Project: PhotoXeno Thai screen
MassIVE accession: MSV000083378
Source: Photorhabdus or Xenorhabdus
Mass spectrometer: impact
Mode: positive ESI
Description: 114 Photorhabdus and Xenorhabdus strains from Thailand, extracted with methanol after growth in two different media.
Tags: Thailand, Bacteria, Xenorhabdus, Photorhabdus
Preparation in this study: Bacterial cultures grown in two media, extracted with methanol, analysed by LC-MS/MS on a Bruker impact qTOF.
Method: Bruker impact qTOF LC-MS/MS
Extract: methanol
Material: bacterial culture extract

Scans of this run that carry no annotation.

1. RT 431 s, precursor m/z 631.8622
strong (>30%): 102.066 124.080 133.085 155.098 177.112 199.125 221.139
medium (5-30%): 117.090 144.077 146.093 168.107 188.103 243.152 265.165

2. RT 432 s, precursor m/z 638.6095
strong (>30%): 102.066 124.080 133.085 177.112 221.138
medium (5-30%): 144.076 146.093 155.098 166.090 168.107 188.103 199.125 243.150 265.165

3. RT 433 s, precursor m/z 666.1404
strong (>30%): 124.080 133.085 155.099 177.112
medium (5-30%): 102.067 144.077 146.093 166.090 168.107 188.103 199.125 221.138 243.152 265.165

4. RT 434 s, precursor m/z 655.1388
strong (>30%): 124.080 133.085 146.094 155.099 177.112 221.138
medium (5-30%): 102.066 117.090 144.076 168.107 190.120 199.126 243.151 265.165

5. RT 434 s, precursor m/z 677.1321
strong (>30%): 124.080 133.085 155.099 177.112
medium (5-30%): 102.067 144.076 146.093 166.090 168.107 188.103 199.125 221.138 243.151 265.164

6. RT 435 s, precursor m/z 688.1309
strong (>30%): 124.080 133.085 155.099 177.112 221.138
medium (5-30%): 102.066 144.076 146.093 166.090 168.107 188.103 199.125 265.165 688.137

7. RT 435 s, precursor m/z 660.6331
strong (>30%): 102.066 124.080 133.085 146.093 177.112
medium (5-30%): 144.077 155.099 166.091 168.106 199.125 221.139 243.152 254.144 265.164

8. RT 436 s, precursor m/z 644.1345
strong (>30%): 102.066 124.080 133.085 146.093 177.112 188.104 221.138
medium (5-30%): 144.076 155.098 166.091 168.108 190.120 210.118 265.165

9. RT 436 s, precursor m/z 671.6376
strong (>30%): 124.080 133.085 177.112
medium (5-30%): 102.067 144.076 146.094 155.099 166.091 168.107 188.103 199.126 221.138 243.151 265.165

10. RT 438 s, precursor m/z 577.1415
strong (>30%): 102.066 124.080 133.085 146.093 155.098 177.112
medium (5-30%): 144.076 166.090 168.107 188.103 199.125 221.138 243.151 265.165

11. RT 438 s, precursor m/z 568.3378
strong (>30%): 102.066 124.080 133.085 146.093 155.099 177.112 221.138
medium (5-30%): 144.076 166.090 168.107 188.103 199.125 243.151 265.164

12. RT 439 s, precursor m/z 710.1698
strong (>30%): 102.066 124.080 133.085 177.112
medium (5-30%): 146.093 155.099 166.090 168.107 188.101 190.120 199.125 221.138 243.151 265.164

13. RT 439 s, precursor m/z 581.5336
strong (>30%): 102.066 124.080 133.085 146.093 177.112
medium (5-30%): 144.076 155.099 166.090 168.107 188.103 199.125 221.138 243.151 265.165

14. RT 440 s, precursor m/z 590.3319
strong (>30%): 102.066 124.080 133.085 146.093 177.112
medium (5-30%): 144.076 155.099 166.090 168.107 188.103 199.125 221.138 243.151 265.164

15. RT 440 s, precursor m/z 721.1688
strong (>30%): 124.080 133.085 155.099 177.112 221.138
medium (5-30%): 102.066 117.090 144.076 146.093 166.090 168.107 199.126 243.151 265.165

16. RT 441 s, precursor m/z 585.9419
strong (>30%): 102.066 124.080 133.085 146.093 155.098 177.112 221.138
medium (5-30%): 144.076 166.090 168.107 188.102 199.125 243.152 265.165

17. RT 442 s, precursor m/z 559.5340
strong (>30%): 102.067 124.080 133.085 146.093 155.099 177.112
medium (5-30%): 144.077 166.090 188.103 199.126 213.159 221.139 484.100 556.404

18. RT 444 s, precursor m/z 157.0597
strong (>30%): 128.061
medium (5-30%): 115.053 117.069 127.054 129.067 155.059
weak (<5%): 102.045 103.055 126.045

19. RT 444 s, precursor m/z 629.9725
strong (>30%): 102.067 124.080 133.085 146.093 155.099 177.112 221.139
medium (5-30%): 144.076 166.090 168.107 188.103 199.125 243.151 265.165

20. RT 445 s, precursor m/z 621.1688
strong (>30%): 102.067 124.080 133.085 146.093 155.099 177.112 221.139
medium (5-30%): 144.076 168.107 188.103 199.125 210.117 243.151 265.164

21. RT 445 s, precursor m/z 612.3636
strong (>30%): 102.066 124.080 133.085 146.093 177.112 221.139
medium (5-30%): 144.077 155.099 166.090 168.107 188.103 199.125 243.152 265.164

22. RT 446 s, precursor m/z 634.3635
strong (>30%): 102.066 124.080 133.085 146.093 177.112 221.139
medium (5-30%): 144.076 155.099 166.090 168.107 188.103 199.125 243.150 265.165

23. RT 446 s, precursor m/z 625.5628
strong (>30%): 102.066 124.080 133.085 146.093 177.112 221.139
medium (5-30%): 144.076 155.099 166.090 168.107 188.103 199.124 243.151 265.165

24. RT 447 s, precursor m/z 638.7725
strong (>30%): 102.067 124.080 133.085 155.099 177.112
medium (5-30%): 144.077 146.093 166.090 168.107 188.103 199.125 221.138 243.151 265.165

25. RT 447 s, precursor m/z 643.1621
strong (>30%): 102.066 124.080 133.085 146.093 155.099 177.112
medium (5-30%): 144.076 166.090 168.107 188.103 199.125 221.138 243.152 265.165

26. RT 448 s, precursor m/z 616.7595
strong (>30%): 102.066 124.080 133.085 146.093 155.098 177.112 221.139
medium (5-30%): 166.090 168.106 188.104 199.126 210.116 265.165 321.073

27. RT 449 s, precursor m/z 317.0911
strong (>30%): 116.016 162.022 214.068
medium (5-30%): 118.011 128.061 129.069 144.010 156.081 171.025 180.081 181.089 187.057 215.071 317.095

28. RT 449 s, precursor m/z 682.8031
strong (>30%): 102.066 124.080 133.085 146.093 155.099 177.112 221.138
medium (5-30%): 144.077 166.090 168.107 188.103 199.125 243.151 265.164

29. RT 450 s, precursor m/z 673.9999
strong (>30%): 102.066 124.080 133.086 155.098 177.112
medium (5-30%): 144.076 146.093 166.090 168.106 190.120 199.125 221.138 243.151 265.165

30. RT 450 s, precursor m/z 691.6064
strong (>30%): 102.066 124.080 133.085 146.093 155.098 177.112 221.139
medium (5-30%): 144.076 166.090 168.107 188.103 199.125 243.151 265.164

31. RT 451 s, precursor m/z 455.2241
strong (>30%): 242.139
medium (5-30%): 110.060 113.096 124.079 126.102 141.090 156.065 157.065 243.142
weak (<5%): 128.067 147.078 155.086 183.080 298.086

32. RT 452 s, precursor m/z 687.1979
strong (>30%): 124.080 133.085 177.112
medium (5-30%): 102.066 144.077 146.093 155.098 166.090 168.107 188.103 190.119 199.125 210.117 221.138

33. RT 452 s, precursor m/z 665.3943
strong (>30%): 102.066 124.080 133.085 146.093 177.112
medium (5-30%): 144.077 155.098 166.090 168.107 188.102 199.125 221.139 243.150 265.165

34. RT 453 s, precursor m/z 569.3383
strong (>30%): 102.066 124.080 133.085 146.093 155.099 177.112
medium (5-30%): 144.076 166.090 168.107 188.103 199.125 221.139 243.151 265.164

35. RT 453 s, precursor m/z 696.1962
strong (>30%): 102.066 124.080 133.085 146.093 177.112 221.138
medium (5-30%): 144.076 155.099 166.090 168.107 188.103 199.125 243.150 265.165

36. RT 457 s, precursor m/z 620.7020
strong (>30%): 102.066 124.080 133.085 146.093 177.112
medium (5-30%): 144.076 155.099 166.090 168.107 188.103 190.120 199.126 221.139 243.151

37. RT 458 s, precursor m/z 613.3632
strong (>30%): 102.066 124.080 133.085 146.093 155.098 177.112 221.138
medium (5-30%): 144.076 166.090 168.107 188.102 199.125 265.165 299.166

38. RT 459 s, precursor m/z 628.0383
strong (>30%): 102.066 124.080 133.085 146.093 177.112 221.138
medium (5-30%): 144.077 155.098 166.090 168.107 188.103 199.125 210.116 299.165

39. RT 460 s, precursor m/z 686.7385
strong (>30%): 102.066 124.080 133.086 146.093 177.112
medium (5-30%): 144.076 155.099 166.090 168.107 188.103 199.125 210.116 221.138 265.164

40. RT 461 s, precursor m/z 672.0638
strong (>30%): 102.067 124.080 133.085 146.093 155.099 177.112
medium (5-30%): 144.076 166.090 168.107 188.102 199.125 210.116 221.139 265.165

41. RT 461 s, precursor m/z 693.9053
strong (>30%): 124.080 133.085 146.093 177.112 221.139
medium (5-30%): 102.067 117.090 144.077 155.098 166.090 168.107 188.103 199.126 243.150

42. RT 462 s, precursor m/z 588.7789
strong (>30%): 102.066 124.080 133.085 177.112
medium (5-30%): 111.072 117.090 144.076 146.093 155.099 166.090 168.107 188.103 199.126 221.139

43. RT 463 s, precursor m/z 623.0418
strong (>30%): 102.066 124.080 133.085 177.112
medium (5-30%): 111.072 117.090 134.089 144.076 146.093 155.098 166.090 168.107 188.103 221.138

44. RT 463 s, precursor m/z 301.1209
strong (>30%): 105.032 129.070 134.955 212.081 239.108 259.078
medium (5-30%): 120.079 133.066 135.053 157.063 162.972 183.080 196.051 211.074

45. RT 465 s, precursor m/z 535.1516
strong (>30%): 102.066 124.080 133.085 134.026 177.112 283.120 324.160
medium (5-30%): 144.076 146.093 166.090 220.097 325.162 356.132 402.137

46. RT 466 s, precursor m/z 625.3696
strong (>30%): 102.066 124.080 133.085 177.112
medium (5-30%): 117.091 131.070 134.088 144.076 146.093 155.099 166.090 168.107 188.104 221.137

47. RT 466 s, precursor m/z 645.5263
strong (>30%): 102.066 124.080 133.085 146.093 177.112
medium (5-30%): 117.091 131.069 134.089 144.076 155.098 166.090 168.107 188.102 221.139

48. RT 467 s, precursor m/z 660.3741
strong (>30%): 102.066 124.080 133.085 177.112
medium (5-30%): 117.090 134.089 144.076 146.093 155.098 166.090 168.106 188.103 210.117 221.138

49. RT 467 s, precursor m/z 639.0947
strong (>30%): 102.066 124.080 133.085 177.112
medium (5-30%): 117.090 131.070 134.089 144.077 146.093 155.098 166.090 168.108 188.103 221.137

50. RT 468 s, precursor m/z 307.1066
strong (>30%): 116.016
medium (5-30%): 105.069 112.020 119.085 128.061 129.069 130.064 131.072 144.011 146.096 161.042 162.022 204.084 307.111

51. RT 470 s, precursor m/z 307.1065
strong (>30%): 116.016
medium (5-30%): 105.069 112.020 119.084 128.062 129.068 130.065 131.072 144.011 146.096 161.042 162.022 176.052 204.084

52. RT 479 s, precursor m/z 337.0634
strong (>30%): 106.064
medium (5-30%): 101.949 114.090 134.954 145.074 147.112 149.023 157.065 171.148 179.962 221.132 291.142 292.230 320.185

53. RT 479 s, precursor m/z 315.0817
strong (>30%): 197.060 208.052 226.061 254.058 282.053
medium (5-30%): 120.079 135.092 137.045 180.057 196.052 236.047 253.048 271.059 285.039

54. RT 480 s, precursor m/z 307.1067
strong (>30%): 116.015
medium (5-30%): 105.069 112.020 119.084 120.081 129.070 131.071 136.974 144.011 146.094 171.104 204.083 270.146 307.110

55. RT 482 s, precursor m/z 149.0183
strong (>30%): 103.053 121.032 131.048
medium (5-30%): 100.941 101.004 102.048 105.045 108.057 111.046 122.030 123.088 128.061 133.017 135.105

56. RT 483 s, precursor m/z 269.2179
strong (>30%): 105.032 123.043
medium (5-30%): 107.009 137.022 137.057 138.016 152.069 179.069 229.086
weak (<5%): 118.040 124.049 126.967 165.070 187.024

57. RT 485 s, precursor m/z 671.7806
strong (>30%): 102.066 124.080 133.085 146.093 177.112
medium (5-30%): 117.090 131.070 144.076 155.098 166.090 168.106 188.103 210.116 221.139

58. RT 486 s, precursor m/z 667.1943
strong (>30%): 102.066 124.080 133.085 177.112
medium (5-30%): 117.090 131.069 144.076 146.093 155.099 166.090 168.106 188.104 190.120 221.139

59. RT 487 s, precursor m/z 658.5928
strong (>30%): 102.066 124.080 133.085 177.112
medium (5-30%): 117.090 134.089 144.076 146.093 155.098 166.090 168.107 188.102 199.125 221.138

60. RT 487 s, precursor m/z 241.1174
strong (>30%): 107.048 135.043 165.070 211.075 212.083 213.089
medium (5-30%): 103.053 135.080 141.069 152.062 163.075 167.085 183.081 195.079

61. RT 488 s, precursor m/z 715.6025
strong (>30%): 102.067 124.080 133.085 146.094 177.112
medium (5-30%): 117.090 131.069 155.099 168.106 190.120 199.124 221.138 243.152 265.165

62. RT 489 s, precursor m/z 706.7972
strong (>30%): 102.066 124.080 133.085 146.092
medium (5-30%): 113.058 117.091 134.089 144.077 155.099 168.106 177.112 199.124 221.137 706.798

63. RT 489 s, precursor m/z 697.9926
strong (>30%): 102.066 124.079 133.085 177.112
medium (5-30%): 117.090 134.089 144.075 146.093 155.099 168.106 221.139 365.110 693.897 694.402

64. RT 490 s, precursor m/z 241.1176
strong (>30%): 107.048 135.043 165.070 211.075 212.083 213.089
medium (5-30%): 103.053 105.069 135.080 152.062 163.075 167.085 194.072 195.080

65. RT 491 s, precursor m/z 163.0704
strong (>30%): 115.054 135.079 152.063 163.069
medium (5-30%): 105.032 107.049 118.067 121.079 123.005 134.920 135.043 135.105 143.070 148.083

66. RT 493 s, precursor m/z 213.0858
strong (>30%): 98.060 107.048 114.091 128.062 135.044 152.061 154.074 165.070 167.085 183.079 211.076 211.144
medium (5-30%): 138.126 141.068

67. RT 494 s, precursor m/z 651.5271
strong (>30%): 102.066 124.080 133.085 177.112
medium (5-30%): 117.090 144.076 146.093 155.098 166.090 168.107 199.125 221.138 243.151 265.165

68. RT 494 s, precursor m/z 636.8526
strong (>30%): 102.066 124.080 133.085 146.093 177.112
medium (5-30%): 117.090 144.076 155.098 166.089 168.107 190.120 199.125 221.138 265.164

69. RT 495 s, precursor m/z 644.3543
strong (>30%): 102.066 124.080 133.085 146.093 177.113
medium (5-30%): 117.090 144.076 155.098 166.089 168.107 188.103 199.125 221.138 254.142

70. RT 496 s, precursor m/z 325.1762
strong (>30%): 117.069 120.080 325.181
medium (5-30%): 118.073 166.087 198.221 244.226
weak (<5%): 115.053 121.082 131.048 131.087 199.224 261.185 310.157

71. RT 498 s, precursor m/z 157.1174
strong (>30%): 115.054 127.053 128.061 129.069 152.061 153.068 155.084
medium (5-30%): 102.044 112.030 128.083 129.042 130.073 154.076 155.061

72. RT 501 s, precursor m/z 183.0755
strong (>30%): 115.054 128.061 129.069 152.062 153.069 154.077 155.060 155.085 165.070
medium (5-30%): 127.054 141.070 156.088 166.074 181.064

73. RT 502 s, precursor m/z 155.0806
strong (>30%): 115.054 127.054 128.061 129.068 152.062 153.069
medium (5-30%): 102.043 105.045 116.057 126.046 141.068 142.078 145.065 151.053

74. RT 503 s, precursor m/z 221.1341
strong (>30%): 149.022
medium (5-30%): 105.035 115.053 118.070 119.049 119.085 121.029 128.060 130.063 141.070 153.069 182.068 191.087 201.024

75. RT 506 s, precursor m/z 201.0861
strong (>30%): 115.053 117.069 128.061 129.069 143.085 153.069 155.085
medium (5-30%): 116.059 127.053 141.070 154.077 155.060 165.070 183.081

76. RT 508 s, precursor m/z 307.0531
strong (>30%): 118.064 135.091
medium (5-30%): 105.068 106.063 120.080 134.958 136.093 136.973 153.053 199.181 203.154 227.175 248.177 270.147

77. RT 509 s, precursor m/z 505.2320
strong (>30%): 102.066 124.080 133.085
medium (5-30%): 135.091 144.076 146.093 155.099 166.090 168.108 177.113 188.103 190.120 199.180 254.142

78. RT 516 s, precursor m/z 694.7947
strong (>30%): 102.066 124.080 133.085 146.093 177.112
medium (5-30%): 99.079 117.090 144.076 155.098 166.090 168.107 188.103 199.126 221.139

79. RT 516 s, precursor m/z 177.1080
strong (>30%): 97.993 101.002 117.069 128.063
medium (5-30%): 102.007 107.072 118.072 126.017 129.068 134.920 136.098 149.024 155.059 165.070

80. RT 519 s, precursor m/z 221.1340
strong (>30%): 115.054 121.038 134.955 149.022
medium (5-30%): 103.006 105.031 126.970 129.068 141.068 149.038 152.952 166.076 178.106 191.086

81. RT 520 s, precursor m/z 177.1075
strong (>30%): 100.075 101.002 117.070
medium (5-30%): 103.900 106.064 115.054 116.003 120.079 122.086 122.101 127.054 128.062 129.070 135.090

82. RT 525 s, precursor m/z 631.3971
strong (>30%): 102.066 124.080 133.085 177.112 327.196
medium (5-30%): 117.090 144.077 146.094 155.099 157.120 166.090 188.102 626.960 627.359

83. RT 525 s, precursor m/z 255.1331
strong (>30%): 107.048 135.043 152.061 165.070 167.085 213.091
medium (5-30%): 103.053 121.028 123.043 166.077 176.062 177.070 195.080 214.094

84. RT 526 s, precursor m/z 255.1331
strong (>30%): 107.048 135.043 152.062 165.070 167.085 213.091
medium (5-30%): 103.053 121.028 123.043 166.077 176.062 177.070 195.080 214.094

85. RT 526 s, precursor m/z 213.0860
strong (>30%): 103.053 107.048 135.044 152.061 165.070
medium (5-30%): 115.053 128.062 141.069 151.054 153.065 166.076 167.085 176.062 177.069

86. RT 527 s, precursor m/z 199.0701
strong (>30%): 152.061 153.067 165.069
medium (5-30%): 115.054 127.055 128.061 141.069 154.073 166.078 169.065 177.070 179.059 181.065 195.079

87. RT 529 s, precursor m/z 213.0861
strong (>30%): 107.048 135.043 152.061 165.070
medium (5-30%): 103.053 108.051 115.053 128.061 141.069 153.066 166.077 167.085 176.062 177.069

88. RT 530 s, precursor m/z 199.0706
strong (>30%): 115.051 128.062 152.062 153.067 165.070
medium (5-30%): 95.091 117.069 124.114 127.055 141.069 154.073 167.085 177.070 181.066

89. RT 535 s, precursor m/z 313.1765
strong (>30%): 254.057 271.061 282.052 300.063
medium (5-30%): 107.049 196.050 225.052 226.061 239.035 255.060 257.045 272.062 299.054 301.067

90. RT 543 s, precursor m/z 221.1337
strong (>30%): 107.048 134.955 191.086
medium (5-30%): 109.075 117.054 130.036 140.953 149.023 157.999 165.069 170.998 180.088 181.126 190.074

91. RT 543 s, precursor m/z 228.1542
strong (>30%): 115.055 152.142 182.155
medium (5-30%): 103.006 121.098 125.069 127.109 128.063 129.105 136.983 146.995 153.144 181.097 213.021
